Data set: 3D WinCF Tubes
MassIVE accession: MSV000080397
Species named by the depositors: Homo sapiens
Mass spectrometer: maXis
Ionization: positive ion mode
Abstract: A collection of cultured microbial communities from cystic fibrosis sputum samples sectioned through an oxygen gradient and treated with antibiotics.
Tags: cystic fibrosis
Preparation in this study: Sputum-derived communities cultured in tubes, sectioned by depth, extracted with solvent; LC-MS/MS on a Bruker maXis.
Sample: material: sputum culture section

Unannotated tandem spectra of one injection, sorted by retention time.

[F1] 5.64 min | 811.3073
140.068	9
168.036	9
171.890	7
184.076	19
208.000	7
214.035	13
229.157	10
327.002	7
335.137	8
340.119	10
348.796	8
409.161	13
410.174	9
410.836	8
421.240	8
425.134	100
426.140	28
426.239	11
427.136	20
428.414	9
443.284	10
503.788	8
540.250	8
543.679	8
548.822	8
558.105	8
638.730	9
667.005	8

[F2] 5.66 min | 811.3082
96.923	13
171.838	9
181.018	11
184.069	11
193.157	13
242.933	12
256.121	14
305.029	12
326.916	14
409.155	13
424.740	10
425.135	100
425.195	10
425.226	12
425.296	10
426.142	22
426.262	11
427.137	15
437.178	12
577.173	12
585.744	10
602.919	10
616.792	13
634.823	10
642.857	12
650.232	10
655.810	14
807.784	10

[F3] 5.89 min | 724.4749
140.064	17
146.982	14
156.984	15
168.196	14
200.050	15
207.857	16
218.926	16
259.117	13
369.110	14
386.008	13
437.193	100
438.195	29
439.194	13
440.865	12
453.175	16
480.865	14
486.223	15
511.291	12
537.473	12
542.492	19
550.258	14
554.833	12
557.172	14
570.868	12
595.139	13
610.086	12
631.977	11
661.151	14

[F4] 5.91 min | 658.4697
119.086	12
176.065	10
202.102	9
218.085	15
226.996	14
242.280	21
243.954	11
244.262	100
245.277	12
246.307	9
256.952	9
281.134	8
302.144	11
311.307	9
316.969	13
342.790	10
351.144	13
360.084	9
390.254	13
428.103	10
437.198	14
438.197	9
453.958	11
476.927	11
495.228	8
506.350	9
521.160	10
564.875	11

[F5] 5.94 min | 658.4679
135.028	9
149.016	8
195.118	8
221.004	10
229.128	7
242.283	9
244.131	9
244.263	100
245.098	7
245.265	27
246.268	8
247.291	6
249.204	6
318.787	9
325.129	7
355.010	6
387.064	8
399.966	7
437.188	8
438.198	6
442.837	7
443.151	6
476.454	6
477.995	8
490.801	7
518.803	8
559.817	10
591.648	6

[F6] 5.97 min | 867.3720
150.024	9
208.887	9
255.021	9
258.110	9
285.020	10
369.882	11
398.068	12
426.307	10
437.195	13
437.233	12
437.291	11
453.168	100
453.253	10
454.171	60
454.967	13
455.169	24
456.168	12
456.265	11
458.948	11
511.035	10
601.129	11
605.541	10
671.795	11
702.501	11
719.308	12
755.205	10
755.942	11
766.638	10

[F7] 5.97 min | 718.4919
86.090	6
117.997	7
118.088	9
124.126	8
133.083	6
141.103	8
157.131	6
184.080	6
189.106	10
274.942	7
302.263	8
304.221	7
304.283	100
305.287	11
313.264	6
357.065	8
372.874	8
415.216	6
417.857	8
437.196	27
443.184	6
482.823	6
565.088	6
576.787	6
577.508	17
587.275	9
626.039	7
649.118	7

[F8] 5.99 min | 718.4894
93.067	10
123.116	11
135.002	8
139.112	8
139.141	9
158.910	7
184.085	9
224.228	8
241.171	8
256.271	13
304.283	100
304.332	10
305.287	11
306.287	8
307.349	7
437.189	12
438.200	7
449.914	9
453.183	7
470.941	7
484.843	8
542.147	7
547.990	7
573.064	8
575.507	7
577.517	12
605.543	8
630.169	7

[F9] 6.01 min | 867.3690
135.079	10
200.956	8
207.991	8
216.927	8
291.211	8
343.221	7
381.301	8
396.804	9
415.240	7
420.164	7
432.172	7
437.190	28
438.197	7
439.105	8
453.166	100
454.174	21
455.160	16
474.892	7
496.184	7
594.984	8
606.536	7
626.730	8
640.928	7
682.855	7
710.240	6
743.792	6
783.761	9
797.130	7

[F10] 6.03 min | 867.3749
80.946	6
175.032	6
252.194	6
347.251	5
353.263	7
376.233	5
397.204	6
409.323	5
411.058	7
437.195	11
437.248	7
452.160	5
453.168	100
453.253	6
454.171	32
455.167	9
456.161	9
456.227	6
468.890	6
475.239	5
521.259	5
587.535	6
600.422	6
632.847	6
660.119	8
682.923	5
706.981	6
865.009	6

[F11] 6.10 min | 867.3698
437.193	4
453.166	100
454.168	29
455.168	13
456.171	3

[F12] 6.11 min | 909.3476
104.105	10
356.986	8
395.189	8
430.912	8
437.192	100
437.245	12
437.743	7
438.197	39
439.200	13
443.376	7
453.165	12
462.190	8
489.190	7
490.131	8
491.116	8
495.145	25
495.186	13
496.153	12
497.142	15
499.093	6
499.163	11
513.139	9
570.074	6
641.975	7
648.028	6
847.395	7
871.997	7
892.568	10

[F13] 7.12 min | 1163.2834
155.964	10
184.064	16
239.128	15
242.285	100
243.286	22
347.280	18
483.054	9
513.216	10
523.071	11
566.246	11
575.536	9
707.948	13
742.204	10
773.085	9
803.192	13
809.904	12
837.707	12
843.418	10
888.979	12
905.156	13
910.001	11
922.012	19
923.003	10
927.922	15
984.487	10
1009.178	11
1022.076	14
1070.739	13

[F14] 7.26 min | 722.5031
75.032	17
89.059	18
120.963	19
124.955	25
133.086	59
138.904	17
140.071	18
149.107	23
177.109	18
184.071	100
185.074	21
199.165	26
221.132	17
273.328	20
291.226	38
313.045	17
327.222	23
336.272	20
365.156	18
421.163	19
424.003	17
542.490	18
551.499	20
578.491	18
607.682	17
629.948	25
666.513	27
667.488	17

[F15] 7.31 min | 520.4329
105.066	9
109.061	6
118.960	9
123.115	11
124.935	10
124.994	7
155.173	7
174.036	8
176.125	16
184.072	68
188.074	8
242.283	100
243.283	19
244.280	8
245.135	9
263.100	7
264.854	6
272.846	6
285.157	7
301.139	12
308.759	6
314.828	9
341.312	7
341.914	7
414.143	8
423.381	7
450.141	6
465.230	7

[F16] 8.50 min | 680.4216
131.057	3
149.020	3
169.100	5
179.106	3
184.071	7
219.179	3
247.244	3
268.119	4
282.278	4
325.251	5
353.262	7
368.359	3
368.397	3
395.313	3
492.251	3
495.267	4
496.293	4
526.994	4
538.534	3
551.331	7
607.405	6
632.627	4
661.653	4
663.445	5
677.190	3
677.470	5
677.511	3
680.419	100

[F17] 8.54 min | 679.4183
184.073	10
185.077	7
186.076	6
235.182	6
268.126	5
282.285	5
324.193	6
325.207	10
327.222	7
332.686	9
334.730	6
353.261	7
379.278	10
435.194	10
439.203	5
471.231	5
518.522	7
519.505	7
535.139	10
538.523	6
543.486	6
551.325	17
552.336	8
552.420	6
607.394	9
608.396	10
609.411	6
679.419	100

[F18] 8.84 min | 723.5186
86.096	8
129.899	10
136.072	10
137.129	8
146.978	10
178.104	10
184.072	100
185.072	9
186.078	7
189.163	8
191.181	8
220.162	8
239.140	8
239.245	11
250.177	11
280.251	9
337.098	9
362.302	13
517.331	8
537.482	17
542.490	13
543.489	8
544.490	8
552.505	11
578.527	14
579.541	8
606.560	8
666.484	21

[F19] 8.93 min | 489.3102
117.144	17
128.956	14
155.067	13
155.087	11
176.062	12
183.075	11
184.893	13
199.056	15
200.109	13
201.051	13
203.143	14
209.082	13
211.053	11
220.166	12
223.119	19
238.179	15
239.110	13
305.241	12
307.112	16
321.234	12
325.090	13
339.244	11
346.236	13
361.281	14
363.175	11
451.344	12
486.284	12
489.314	100

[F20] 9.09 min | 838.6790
164.994	13
169.116	13
184.073	100
185.077	12
185.109	9
186.073	15
193.121	12
207.989	10
296.169	9
307.147	11
339.299	10
563.039	10
576.504	10
577.517	13
579.559	10
605.612	10
655.599	9
658.618	10
740.515	10
754.582	10
778.598	20
780.497	11
780.601	20
781.583	11
799.541	10
835.661	23
836.660	12
838.690	18

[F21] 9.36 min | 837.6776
52.032	10
125.093	13
141.089	12
166.089	11
174.149	10
175.042	13
184.071	100
184.107	12
185.076	31
186.076	12
207.995	16
270.703	11
508.140	10
557.242	11
563.468	12
577.529	10
652.611	9
654.607	12
721.472	11
722.551	10
753.593	12
775.528	10
776.597	11
779.599	13
780.587	22
798.551	11
835.595	16
835.689	18

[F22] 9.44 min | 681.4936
78.890	19
115.072	21
133.086	28
140.090	21
159.101	20
161.116	20
175.132	22
177.110	42
231.157	18
253.288	18
256.193	21
269.168	19
288.183	18
291.225	21
296.134	20
341.343	19
351.256	20
551.324	19
552.328	19
567.472	20
607.389	29
608.397	48
608.462	22
621.605	22
660.313	21
663.447	100
664.458	72
664.672	18

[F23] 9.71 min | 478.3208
79.052	16
97.064	38
104.901	15
107.048	18
125.059	42
126.062	20
127.032	16
135.042	41
137.060	16
140.115	17
153.051	100
154.057	16
167.084	13
171.063	48
172.114	13
177.121	17
183.051	14
189.089	17
218.108	14
250.181	18
251.052	18
253.073	17
305.168	21
306.175	21
365.191	32
417.292	42
475.295	13
478.321	52

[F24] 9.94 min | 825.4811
137.106	12
149.137	12
184.072	100
205.114	12
206.051	11
211.249	11
212.946	11
252.266	17
264.270	15
275.265	11
282.281	11
283.996	12
303.986	12
305.976	66
306.020	11
306.980	36
307.977	14
335.188	10
335.224	12
630.616	13
631.613	13
642.560	12
648.631	17
763.512	12
764.599	15
766.576	12
811.708	11
825.480	31

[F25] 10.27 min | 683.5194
97.029	13
128.063	13
157.119	14
167.059	13
189.079	13
201.078	13
203.124	14
205.082	30
216.139	26
219.818	15
251.091	100
252.093	20
253.095	14
262.141	20
265.268	13
269.098	59
269.298	14
280.160	19
290.137	20
291.222	14
308.148	80
309.151	38
309.185	13
495.265	19
507.375	15
553.322	14
607.397	21
609.398	17

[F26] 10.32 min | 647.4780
111.119	8
139.035	8
160.027	10
166.163	9
174.139	9
177.113	11
184.074	13
242.289	13
252.090	8
252.265	12
263.251	9
264.265	100
265.266	15
282.276	17
282.317	8
283.263	11
307.227	9
314.270	10
336.226	10
339.284	11
343.198	11
368.388	12
503.427	9
526.523	8
644.517	23
645.478	11
645.601	9
647.483	37

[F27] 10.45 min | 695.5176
86.105	8
87.042	10
111.113	7
157.126	7
165.054	7
174.128	6
184.065	6
199.213	7
201.156	6
228.137	10
229.129	7
256.135	19
257.136	14
263.136	7
274.140	12
284.127	7
292.159	8
292.292	8
293.158	9
302.138	12
310.340	6
320.147	100
321.154	18
331.247	7
376.215	16
394.220	7
428.888	6
693.630	7

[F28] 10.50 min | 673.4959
80.946	17
84.082	18
87.044	17
89.059	16
119.084	22
127.086	12
129.050	14
145.086	14
157.121	17
177.105	13
195.004	12
207.055	14
209.096	13
247.812	12
254.072	12
262.175	13
281.303	12
335.215	13
368.850	12
392.242	14
545.376	13
556.172	13
571.579	13
585.543	16
619.618	14
671.483	35
671.623	15
673.493	100

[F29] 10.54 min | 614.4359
85.926	17
113.058	21
116.084	21
117.088	16
121.099	19
131.062	16
177.108	17
203.125	16
205.138	23
221.092	18
229.113	18
243.207	21
250.150	16
267.080	18
267.137	16
281.100	20
281.294	16
299.300	17
310.340	17
390.192	17
415.326	18
462.375	17
502.314	40
524.232	16
553.435	17
611.325	17
611.620	16
614.436	100

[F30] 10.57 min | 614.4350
85.101	21
87.043	36
115.103	15
125.089	15
135.005	15
167.067	18
183.129	16
195.118	18
221.075	17
235.158	19
249.111	18
250.078	15
253.070	15
263.159	17
282.308	24
283.276	17
297.240	15
309.378	15
313.270	16
314.275	15
340.311	18
390.180	15
406.325	19
504.330	18
505.304	16
529.434	15
571.472	22
614.439	100
